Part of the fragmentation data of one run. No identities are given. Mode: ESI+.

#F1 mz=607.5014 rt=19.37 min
strong (>30%): 589.603
medium (5-30%): 210.163 265.271 277.289 294.309 328.332 357.761 400.486 413.369 461.479 465.479 487.236 519.573 523.535 531.561 546.469 547.544 549.514 551.460 571.569 572.505 590.626 599.044
weak (<5%): 351.312 522.632 533.542 545.305 597.426

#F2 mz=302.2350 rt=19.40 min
strong (>30%): 302.237
weak (<5%): 127.042 156.801 218.125 259.252 284.330 285.219 296.861

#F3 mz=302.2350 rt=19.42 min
strong (>30%): 285.208
medium (5-30%): 217.104 218.101 267.217 284.238
weak (<5%): 187.130 257.213

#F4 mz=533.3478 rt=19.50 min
strong (>30%): 487.161 515.436 524.937
medium (5-30%): 135.004 177.126 279.299 304.305 345.389 355.244 361.353 392.388 413.320 421.397 431.196 445.295 451.197 459.434 471.776 472.651 473.451 474.396 475.476 477.381 488.363 489.492 497.411 514.513 516.438

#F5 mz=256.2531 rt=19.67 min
strong (>30%): 220.234 238.236
medium (5-30%): 221.201 239.219
weak (<5%): 150.118 164.141

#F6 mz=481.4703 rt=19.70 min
strong (>30%): 340.292
medium (5-30%): 339.289
weak (<5%): 228.232

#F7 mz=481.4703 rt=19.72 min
strong (>30%): 228.184 254.221 340.307
medium (5-30%): 339.302 463.323
weak (<5%): 421.319 464.349

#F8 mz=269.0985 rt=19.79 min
strong (>30%): 233.203 251.138
medium (5-30%): 109.071 123.106 149.119 155.136 209.197 227.200 252.187
weak (<5%): 95.018 111.131 121.146 127.022 135.053 137.073 163.069 185.141 213.081 235.282 237.188

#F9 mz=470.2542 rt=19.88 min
strong (>30%): 217.018
medium (5-30%): 105.894 179.820 189.983 280.146 314.137 329.168 331.398 364.208 389.472

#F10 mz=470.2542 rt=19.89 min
strong (>30%): 216.943
medium (5-30%): 276.197 452.507 453.392

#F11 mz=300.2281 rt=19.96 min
strong (>30%): 282.274
medium (5-30%): 132.993 198.166 208.210 216.122 221.101 239.280 254.213 258.265 281.134
weak (<5%): 95.088 140.024 175.022 220.130 223.154 229.260 240.176 244.288 262.152 272.271 296.102

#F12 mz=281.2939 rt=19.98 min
strong (>30%): 246.225 263.218 264.198
medium (5-30%): 245.183 281.290
weak (<5%): 123.009 151.074 165.062

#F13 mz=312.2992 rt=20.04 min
strong (>30%): 284.332 294.274
medium (5-30%): 152.089 267.269 270.253 276.337 295.237
weak (<5%): 95.085 109.109 151.060 186.021 192.233 239.253 242.200 252.170 253.195 256.206 268.290

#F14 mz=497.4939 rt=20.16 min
strong (>30%): 104.107 184.073 242.944 243.941 244.941
medium (5-30%): 105.110 123.041 160.059 185.077 203.138 253.062 336.022 337.025 351.284 364.019 365.018 409.328 437.254 441.217 465.240 479.332
weak (<5%): 143.044 179.143 196.060 233.267 386.676

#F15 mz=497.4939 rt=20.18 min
strong (>30%): 243.185 254.220 255.206 256.198 479.387
medium (5-30%): 184.056 242.192 244.193 409.437 437.358 441.189 480.475
weak (<5%): 423.434 439.426 461.304

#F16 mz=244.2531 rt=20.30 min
strong (>30%): 88.024 89.009 102.040 103.093 116.065
medium (5-30%): 57.042 86.087 98.073 100.071 112.143 117.102 130.086 131.134 135.130 136.099 144.144 145.125 158.197 159.045 161.055 172.219 173.172 186.176 187.184 201.236 206.232 210.183 224.271

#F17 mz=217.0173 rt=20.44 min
strong (>30%): 147.098 155.015 157.035 173.015 175.091 199.121
medium (5-30%): 95.134 109.077 114.987 129.041 133.062 135.084 149.044 157.934 159.059 161.119 175.956 189.225 198.071 200.043
weak (<5%): 114.146 121.123 130.031 171.054 174.082

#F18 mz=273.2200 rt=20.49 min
strong (>30%): 255.220
medium (5-30%): 135.053 147.094 159.108 163.106 167.104 173.177 177.148 189.169 199.100 213.196 215.129 217.229 229.223 231.175 245.267
weak (<5%): 109.021 149.097 175.099 185.062 191.218 203.146 227.242

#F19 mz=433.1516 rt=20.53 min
strong (>30%): 279.066 321.013 335.146 377.071 416.365
medium (5-30%): 154.033 171.085 215.072 222.990 244.956 271.149 398.351 415.325
weak (<5%): 159.014

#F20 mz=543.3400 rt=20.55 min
strong (>30%): 487.310 525.448
medium (5-30%): 215.084 283.349 302.283 337.309 349.202 415.331 416.081 417.066 422.886 427.431 449.651 452.663 458.277 459.410 461.285 469.457 482.088 483.396 485.277 507.301 508.441 511.442 524.677 526.464 535.013
weak (<5%): 517.114

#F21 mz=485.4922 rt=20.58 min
strong (>30%): 133.101
medium (5-30%): 91.054

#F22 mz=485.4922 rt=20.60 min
strong (>30%): 133.002 242.200 243.236 244.223 351.200
medium (5-30%): 146.999 168.980 285.142 333.183 335.218 467.344
weak (<5%): 123.001 139.054 151.011 187.083 279.192 303.116 315.310 427.383 468.510

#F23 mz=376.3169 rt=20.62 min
strong (>30%): 321.000 376.321
medium (5-30%): 223.074 316.146 358.226
weak (<5%): 293.129 302.256 359.287

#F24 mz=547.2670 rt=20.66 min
strong (>30%): 491.249 529.452 530.422
medium (5-30%): 293.224 318.245 456.403 459.428 461.903 471.395 487.325 489.382 490.229 511.508 528.543
weak (<5%): 251.883 292.217 305.212 389.187 393.406 429.366 473.339 485.521 486.368 488.371 503.437 510.667 512.556 515.533

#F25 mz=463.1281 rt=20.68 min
strong (>30%): 403.243 445.424
medium (5-30%): 193.034 239.226 255.211 297.263 318.289 319.368 321.320 363.399 375.372 405.450 407.342 419.438 427.451 431.374 444.420 446.403
weak (<5%): 195.127 209.221 309.327 337.073 347.361 351.385 378.395 389.437 400.243 420.393

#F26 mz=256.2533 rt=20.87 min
strong (>30%): 220.177 238.195 239.198
medium (5-30%): 219.173 221.181
weak (<5%): 124.097 150.092 157.096 164.163 185.092 199.152 201.133

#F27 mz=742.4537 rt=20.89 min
strong (>30%): 444.032 487.368 488.576 501.189 578.092 627.539 657.294 658.295 660.443 682.430 683.651 684.876 689.426 699.783 707.685 724.641 725.613
medium (5-30%): 433.227 489.309 502.277 602.380 623.114 644.648 655.491 679.260 698.663 709.185 719.710

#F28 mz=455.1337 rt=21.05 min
strong (>30%): 437.366 446.893
medium (5-30%): 156.963 213.121 225.154 227.244 267.243 283.135 296.225 307.302 309.206 311.329 325.297 327.169 343.334 367.282 375.250 381.197 383.387 395.370 397.447 398.327 399.281 409.393 419.330 436.432 438.431 446.182

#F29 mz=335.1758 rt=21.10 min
strong (>30%): 279.121 317.257
medium (5-30%): 95.078 122.973 149.012 151.149 165.174 179.193 195.155 207.158 209.103 223.083 235.241 243.234 251.227 265.270 277.154 299.286
weak (<5%): 96.903 109.071 121.159 177.136 203.193 233.153 271.262 275.207 289.305 318.367

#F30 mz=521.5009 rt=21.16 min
strong (>30%): 280.234
medium (5-30%): 242.197 245.170 263.219 503.383

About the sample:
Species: Homo sapiens
Instrument: LTQ Orbitrap Velos
Material: Calu-3 2B4 cells
Time: 18 hours
Treatment: MERS-CoV delta35 mutant infection
Method: lipidomics, positive mode
Title: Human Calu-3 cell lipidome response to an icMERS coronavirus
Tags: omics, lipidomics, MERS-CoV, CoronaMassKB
